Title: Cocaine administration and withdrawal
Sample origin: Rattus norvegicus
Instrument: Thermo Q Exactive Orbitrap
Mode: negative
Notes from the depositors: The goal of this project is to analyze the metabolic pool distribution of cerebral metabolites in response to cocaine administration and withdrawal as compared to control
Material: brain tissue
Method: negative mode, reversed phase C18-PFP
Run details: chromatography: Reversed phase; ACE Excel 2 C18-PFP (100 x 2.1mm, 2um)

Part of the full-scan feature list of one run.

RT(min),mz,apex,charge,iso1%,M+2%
3.22,961.7,1.1e4,-,-,-
3.22,285.2,8.3e3,-,-,-
3.22,767.2,7.6e3,1,46,-
3.22,505.3,5.8e3,-,-,-
3.23,488.3,1.0e4,1,37,29
3.24,980.9,6.2e3,-,-,-
3.24,376.1,6.0e3,-,-,-
3.25,319.9,9.6e3,-,-,-
3.25,962.7,6.4e3,-,-,-
3.25,980.1,1.2e4,1,48,28
3.25,391.2,5.4e3,-,-,-
3.26,190.1,1.1e4,1,15,-
3.26,382.5,6.2e3,-,-,-
3.27,675.1,1.7e4,1,53,-
3.27,359.2,9.5e3,-,-,-
3.27,967.2,7.3e3,-,-,-
3.27,800.8,6.0e3,-,-,-
3.27,770.7,5.5e3,-,-,-
3.28,695.1,9.5e3,-,-,-
3.28,385.1,5.6e3,-,-,-
3.29,702.5,6.2e3,-,-,-
3.29,197.0,9.6e3,-,-,-
3.29,341.1,9.5e3,1,38,-
3.29,543.4,5.4e3,-,-,-
3.30,822.3,5.5e3,-,-,-
3.31,322.2,6.9e3,-,-,-
3.32,409.2,1.4e4,-,-,-
3.32,476.3,1.2e4,1,30,-
3.32,407.2,9.3e3,1,36,-
3.32,243.1,7.7e3,-,-,-
3.32,240.1,7.6e3,-,-,-
3.32,850.4,6.7e3,-,-,-
3.33,999.2,8.5e3,-,-,-
3.33,708.3,7.4e3,1,60,-
3.33,851.1,7.0e3,-,-,-
3.35,719.7,5.7e3,-,-,-
3.36,988.2,1.8e4,1,46,-
3.36,304.1,1.6e4,1,19,-
3.36,405.3,9.0e3,-,-,-
3.36,359.3,8.7e3,-,-,-
3.36,893.7,7.6e3,1,36,-
3.36,372.2,6.8e3,-,-,-
3.36,350.2,2.0e4,1,24,17
3.36,493.3,6.7e3,-,-,-
3.36,894.0,6.4e3,1,44,-
3.37,864.2,6.2e3,1,39,-
3.38,409.3,3.0e4,1,30,-
3.38,460.2,2.6e4,1,33,12
3.38,190.1,1.1e4,1,17,-
3.38,292.2,7.4e3,-,-,-
3.38,430.4,6.2e3,-,-,-
3.39,431.2,5.2e4,1,23,13
3.39,213.1,8.7e3,1,20,-
3.40,322.2,1.1e4,-,-,-
3.40,934.8,7.3e3,-,-,-
3.40,605.1,3.9e4,1,39,13
3.40,720.6,1.3e4,-,-,-
3.40,540.4,1.2e4,-,-,-
3.40,627.0,1.1e4,1,35,-
3.40,789.0,6.7e3,-,-,-
3.41,335.1,2.6e4,1,21,17
3.41,488.3,1.2e4,1,30,-
3.41,898.6,6.1e3,-,-,-
3.42,918.0,9.4e3,-,-,-
3.42,935.2,8.7e3,-,-,-
3.42,931.3,8.1e3,-,-,-
3.42,799.3,7.9e3,-,-,-
3.42,924.3,7.6e3,-,-,-
3.42,776.4,7.3e3,1,47,-
3.42,451.4,6.1e3,-,-,-
3.43,783.8,3.4e4,1,13,-
3.43,787.4,2.4e4,-,-,-
3.43,788.2,2.2e4,-,-,-
3.43,281.2,1.4e4,-,-,-
3.43,798.7,1.3e4,-,-,-
3.43,902.5,7.8e3,-,-,-
3.43,930.8,7.5e3,1,83,-
3.43,882.6,6.1e3,-,-,-
3.43,913.7,6.1e3,-,-,-
3.43,282.3,5.4e3,-,-,-
3.44,783.2,4.3e4,-,-,-
3.44,779.0,4.1e4,-,-,-
3.44,324.2,1.7e4,1,26,-
3.44,902.9,8.5e3,-,-,-
3.44,805.3,6.8e3,-,-,-
3.45,255.2,1.5e4,-,-,-
3.45,952.7,1.1e4,-,-,-
3.45,794.2,8.4e3,1,42,-
3.45,836.4,5.9e3,-,-,-
3.45,966.8,5.6e3,-,-,-
3.45,866.5,1.3e4,1,31,-
3.45,809.7,1.1e4,-,-,-
3.45,990.1,8.9e3,-,-,-
3.45,994.5,8.0e3,-,-,-
3.45,968.0,5.9e3,1,85,-
3.45,993.5,5.8e3,-,-,-
3.45,950.7,5.6e3,-,-,-
3.46,936.8,4.2e4,-,-,-
3.46,596.5,3.1e4,-,-,-
3.46,978.7,1.2e4,-,-,-
3.46,948.0,1.1e4,1,39,-
3.46,381.4,8.8e3,1,31,-
3.46,990.6,8.6e3,1,64,-
3.46,989.6,8.1e3,-,-,-
3.46,971.1,7.9e3,-,-,-
3.46,979.3,7.8e3,-,-,-
3.46,905.9,6.8e3,-,-,-
3.46,996.7,6.0e3,1,59,-
3.47,951.9,9.1e3,-,-,-
3.47,936.4,8.3e3,-,-,-
3.47,925.5,8.0e3,1,47,-
3.47,597.2,7.8e3,-,-,-
3.47,433.2,7.4e3,1,33,-
3.48,956.2,1.4e4,-,-,-
3.48,836.6,9.9e3,1,69,-
3.48,443.4,7.1e3,-,-,-
3.48,491.3,6.5e3,1,38,-
3.49,956.9,1.5e4,-,-,-
3.49,195.1,1.1e4,1,17,-
3.49,386.4,7.4e3,-,-,-
3.49,493.4,6.6e3,1,47,-
3.50,995.5,1.2e4,-,-,-
3.50,792.5,6.5e3,-,-,-
3.50,164.3,6.1e3,-,-,-
3.50,997.1,5.5e3,-,-,-
3.50,239.0,8.0e3,-,-,-
3.50,323.2,7.6e3,-,-,-
3.50,870.3,7.2e3,1,47,-
3.50,791.8,5.7e3,-,-,-
3.50,497.3,5.7e3,-,-,-
3.51,812.7,1.1e4,1,54,27
3.51,467.2,5.6e3,-,-,-
3.52,375.1,1.4e4,-,-,-
3.52,578.4,6.2e3,-,-,-
3.53,723.4,1.5e4,1,18,-
3.53,708.6,1.0e4,1,54,-
3.54,708.3,1.1e4,-,-,-
3.54,415.3,1.1e4,1,31,-
3.54,739.1,8.1e3,-,-,-
3.54,872.7,8.0e3,1,68,-
3.54,207.1,7.7e3,1,23,-
3.55,377.1,1.2e4,1,30,-
3.55,873.1,7.5e3,-,-,-
3.55,682.3,7.2e3,-,-,-
3.55,923.0,6.2e3,-,-,-
3.55,431.3,6.4e3,-,-,-
3.55,971.5,6.0e3,-,-,-
3.56,998.1,6.1e3,-,-,-
3.57,971.3,6.6e3,-,-,-
3.58,959.8,2.9e4,1,26,-
3.58,375.1,9.6e3,-,-,-
3.58,639.6,8.7e3,1,40,-
3.58,944.3,7.2e3,1,45,-
3.58,894.1,5.6e3,-,-,-
3.59,960.2,1.4e4,-,-,-
3.59,414.1,1.4e4,-,-,-
3.59,487.4,1.9e4,1,29,-
3.59,875.7,8.0e3,1,46,-
3.59,489.4,6.8e3,-,-,-
3.59,526.5,6.2e3,-,-,-
3.59,372.2,5.6e3,-,-,-
3.60,527.1,2.5e4,1,25,-
3.60,512.5,2.0e4,-,-,-
3.60,473.4,1.2e4,1,40,-
3.60,908.8,5.5e3,-,-,-
3.61,909.0,1.2e4,1,43,-
3.61,301.3,8.0e3,-,-,-
3.61,990.4,5.7e3,-,-,-
3.61,929.7,5.6e3,-,-,-
3.61,911.2,5.4e3,-,-,-
3.62,457.2,2.9e4,1,30,-
3.62,228.8,7.9e3,-,-,-
3.62,991.3,6.9e3,1,90,-
3.63,865.3,1.8e4,-,-,-
3.63,917.8,7.4e3,-,-,-
3.63,995.0,7.2e3,-,-,-
3.63,795.2,2.3e4,1,19,-
3.63,794.5,2.1e4,1,33,21
3.63,865.9,1.1e4,1,39,-
3.63,981.6,9.0e3,1,65,-
3.63,864.9,8.9e3,-,-,-
3.63,816.7,5.4e3,-,-,-
3.64,794.7,4.2e4,1,16,-
3.64,742.2,1.0e4,-,-,-
3.64,805.7,8.3e3,-,-,-
3.65,653.9,6.9e3,-,-,-
3.65,758.4,6.6e3,-,-,-
3.66,410.3,2.8e4,-,-,-
3.66,648.4,5.6e3,-,-,-
3.66,271.1,5.4e3,-,-,-
3.67,411.3,1.5e4,1,25,-
3.68,903.5,2.1e4,1,49,-
3.68,927.3,1.7e4,1,29,-
3.68,934.5,8.5e3,-,-,-
3.68,898.8,7.8e3,-,-,-
3.68,967.8,7.0e3,-,-,-
3.68,944.8,6.1e3,-,-,-
3.68,979.0,6.0e3,-,-,-
3.68,926.8,2.8e4,1,38,18
3.68,836.8,1.4e4,1,40,-
